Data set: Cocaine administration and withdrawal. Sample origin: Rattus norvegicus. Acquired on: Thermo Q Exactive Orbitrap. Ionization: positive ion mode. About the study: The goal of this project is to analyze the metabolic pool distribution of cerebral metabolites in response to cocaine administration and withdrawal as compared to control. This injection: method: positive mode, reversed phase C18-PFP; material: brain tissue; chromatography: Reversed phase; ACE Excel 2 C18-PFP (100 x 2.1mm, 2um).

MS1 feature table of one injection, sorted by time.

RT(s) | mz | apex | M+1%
186 | 828.6 | 1.4e5 | 59
186 | 763.8 | 1.2e5 | -
186 | 139.2 | 5.7e5 | 11
186 | 786.0 | 1.7e5 | -
186 | 823.3 | 1.6e5 | 62
186 | 658.3 | 1.3e5 | 47
186 | 234.1 | 3.2e6 | 10
186 | 217.2 | 1.8e6 | 11
186 | 811.0 | 4.0e5 | -
186 | 449.6 | 1.9e5 | 19
186 | 239.2 | 1.8e5 | 18
186 | 267.1 | 1.3e5 | 18
186 | 726.9 | 1.2e5 | -
187 | 606.6 | 9.4e5 | 8
187 | 662.6 | 4.1e5 | 23
187 | 757.3 | 3.8e5 | -
187 | 649.3 | 3.3e5 | -
187 | 811.4 | 2.9e5 | -
187 | 758.0 | 2.2e6 | 4
187 | 855.5 | 1.2e5 | -
187 | 694.8 | 1.2e5 | 28
188 | 751.9 | 2.3e5 | 52
188 | 752.2 | 3.6e5 | -
188 | 894.8 | 2.3e5 | -
189 | 716.3 | 4.3e5 | -
189 | 895.0 | 2.8e5 | -
189 | 959.5 | 1.7e5 | -
189 | 720.0 | 2.8e5 | -
189 | 960.2 | 1.3e5 | 41
190 | 901.6 | 1.2e5 | -
190 | 520.3 | 3.0e5 | 26
191 | 902.1 | 7.0e5 | -
191 | 721.9 | 6.7e5 | 14
191 | 601.7 | 2.4e5 | -
191 | 236.0 | 8.4e5 | 12
191 | 159.1 | 2.6e5 | -
191 | 218.8 | 1.9e5 | -
191 | 785.3 | 1.3e5 | 35
192 | 762.9 | 2.4e5 | 62
192 | 721.3 | 2.1e5 | -
192 | 95.9 | 1.9e5 | -
193 | 719.0 | 6.5e5 | -
193 | 898.6 | 6.1e5 | -
193 | 599.4 | 2.6e5 | -
193 | 95.5 | 1.2e5 | -
193 | 718.5 | 1.2e5 | -
194 | 892.7 | 1.7e5 | -
194 | 223.0 | 1.7e5 | -
195 | 192.1 | 2.1e5 | 22
196 | 741.2 | 6.6e5 | 25
197 | 564.3 | 2.4e5 | 29
198 | 151.2 | 1.6e6 | 20
198 | 753.1 | 1.5e5 | 30
199 | 150.3 | 1.8e5 | -
199 | 783.0 | 1.2e5 | -
202 | 760.0 | 1.8e5 | 29
202 | 608.3 | 2.1e5 | 27
202 | 817.0 | 1.7e5 | -
202 | 817.7 | 2.5e5 | 16
204 | 204.2 | 2.9e5 | 23
205 | 470.0 | 4.7e5 | 26
205 | 453.4 | 2.9e5 | 26
205 | 475.5 | 1.4e5 | -
205 | 871.4 | 4.6e5 | 8
205 | 697.3 | 2.6e5 | 13
205 | 130.2 | 1.2e5 | -
205 | 870.7 | 1.7e5 | -
207 | 96.0 | 3.1e5 | -
207 | 597.9 | 1.3e5 | 59
207 | 652.3 | 1.3e5 | -
207 | 198.0 | 7.3e6 | -
207 | 199.0 | 2.3e6 | 17
207 | 182.2 | 2.1e6 | 16
207 | 197.3 | 9.8e5 | -
207 | 203.1 | 6.4e5 | -
207 | 595.9 | 2.0e5 | -
207 | 448.8 | 1.5e5 | 45
207 | 849.9 | 1.4e5 | -
207 | 359.7 | 1.3e5 | -
207 | 767.5 | 1.3e5 | -
207 | 181.2 | 7.3e6 | -
207 | 180.3 | 1.3e6 | -
207 | 360.6 | 9.9e5 | 38
207 | 377.5 | 6.8e5 | 40
207 | 595.0 | 2.8e5 | -
207 | 382.9 | 2.4e5 | -
207 | 383.9 | 1.3e5 | 39
207 | 737.3 | 1.2e5 | 40
208 | 135.2 | 3.0e5 | -
208 | 596.9 | 2.3e5 | -
208 | 594.0 | 1.7e5 | -
208 | 376.3 | 1.4e5 | -
208 | 445.9 | 1.2e5 | -
210 | 186.1 | 1.9e5 | -
211 | 357.3 | 2.7e5 | -
215 | 920.8 | 1.6e5 | 29
215 | 829.2 | 1.4e5 | -
215 | 379.3 | 2.4e5 | 9
219 | 401.3 | 3.4e5 | -
219 | 280.3 | 1.9e5 | 23
